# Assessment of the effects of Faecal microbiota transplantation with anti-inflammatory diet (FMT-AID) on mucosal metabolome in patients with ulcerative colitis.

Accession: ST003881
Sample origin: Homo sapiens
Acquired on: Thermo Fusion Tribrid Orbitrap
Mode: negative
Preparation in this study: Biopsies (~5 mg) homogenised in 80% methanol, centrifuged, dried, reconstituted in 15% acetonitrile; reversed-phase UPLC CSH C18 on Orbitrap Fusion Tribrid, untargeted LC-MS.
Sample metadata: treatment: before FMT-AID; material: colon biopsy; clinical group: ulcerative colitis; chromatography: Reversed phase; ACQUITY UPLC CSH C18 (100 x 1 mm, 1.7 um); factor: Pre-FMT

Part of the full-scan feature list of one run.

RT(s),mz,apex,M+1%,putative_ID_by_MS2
43,305.0492,4.2e6,-,
43,216.0387,3.7e6,-,
43,293.0669,3.6e6,-,
43,292.0705,2.6e6,-,
43,102.0560,2.5e6,-,
43,174.0242,2.5e6,-,
43,104.0208,2.2e6,-,
43,177.0191,2.1e6,-,
43,315.0814,2.0e6,-,
43,249.0216,2.0e6,-,C4H13N2O6S2-
43,151.0225,2.0e6,-,
43,176.0227,1.6e6,-,
43,336.0777,1.6e6,-,
43,205.0519,1.4e6,-,
43,301.0657,1.4e6,-,
43,172.0422,1.3e6,-,
43,174.0884,1.3e6,-,
43,232.0615,1.3e6,-,
43,214.0335,1.2e6,-,
43,380.0847,1.2e6,-,
43,115.0036,1.0e6,-,
43,150.0261,8.8e5,-,
43,146.0424,7.8e5,-,
43,131.0826,7.4e5,-,
43,259.0602,7.3e5,-,
43,259.0494,6.5e5,-,
43,319.0632,6.4e5,-,
43,146.0485,5.9e5,-,
43,289.1158,5.8e5,-,
43,168.0278,5.2e5,-,
43,317.0397,5.1e5,-,
43,337.0639,5.0e5,-,
43,114.0196,4.5e5,-,
43,287.0500,3.2e5,-,
43,175.0724,2.8e5,-,
43,146.0512,2.8e5,-,
45,132.0300,5.0e7,4,
45,263.0348,1.4e7,2,
45,128.0352,1.2e7,6,
45,205.0141,8.9e6,2,
45,204.0177,6.4e6,-,
45,488.1630,4.0e6,18,
45,307.0420,3.2e6,-,
45,88.0403,2.5e6,-,
45,175.0206,2.5e6,-,
45,203.0214,1.5e6,-,
45,304.0528,1.5e6,-,
45,159.0085,1.3e6,-,
45,248.0249,1.2e6,-,
45,158.0121,1.1e6,-,
45,131.0137,8.5e5,-,
45,173.0278,7.9e5,-,
45,445.0541,6.5e5,-,
45,130.0173,5.4e5,-,
45,159.0775,5.4e5,-,
45,203.0157,5.2e5,-,
45,202.0192,5.0e5,-,
45,247.0285,3.6e5,-,
45,160.9354,3.4e5,-,
45,482.1291,3.4e5,-,
45,299.0979,3.0e5,-,
46,387.1152,3.0e6,13,
46,474.1473,2.6e6,15,
46,130.0622,1.7e6,-,
46,203.0675,1.0e6,-,
46,341.1095,1.0e6,-,
46,466.1245,1.0e6,-,
46,367.1364,6.5e5,-,
46,161.0455,6.3e5,-,
46,260.0891,5.7e5,-,
46,233.0781,5.5e5,-,
46,266.0885,3.7e5,-,
46,119.0349,3.2e5,-,
46,353.1208,2.9e5,-,
48,132.0135,1.1e7,-,
48,549.1684,4.0e6,21,
48,425.0817,2.9e6,13,
48,135.0298,2.7e6,3,
48,195.0512,1.9e6,6,
48,181.0718,1.4e6,-,
48,439.0867,1.3e6,12,C12H24O15P-
48,165.0405,1.0e6,-,
48,277.0334,4.5e5,-,
48,209.0668,4.1e5,-,
48,192.0341,4.0e5,-,
48,390.1640,3.2e5,-,
48,261.0731,2.8e5,-,
49,215.0330,3.9e6,-,
49,171.0430,3.0e6,-,
49,539.1397,2.5e6,20,
49,377.0865,2.5e6,13,
49,256.0599,2.2e6,-,
49,601.1401,1.8e6,18,
49,217.0301,1.2e6,-,
49,173.0401,1.0e6,-,
49,274.1050,8.6e5,-,C10H16N3O6-
49,244.0231,7.6e5,-,C5H11NO8P-
49,368.0600,6.8e5,-,
49,140.9939,6.5e5,-,
49,258.0569,6.2e5,-,
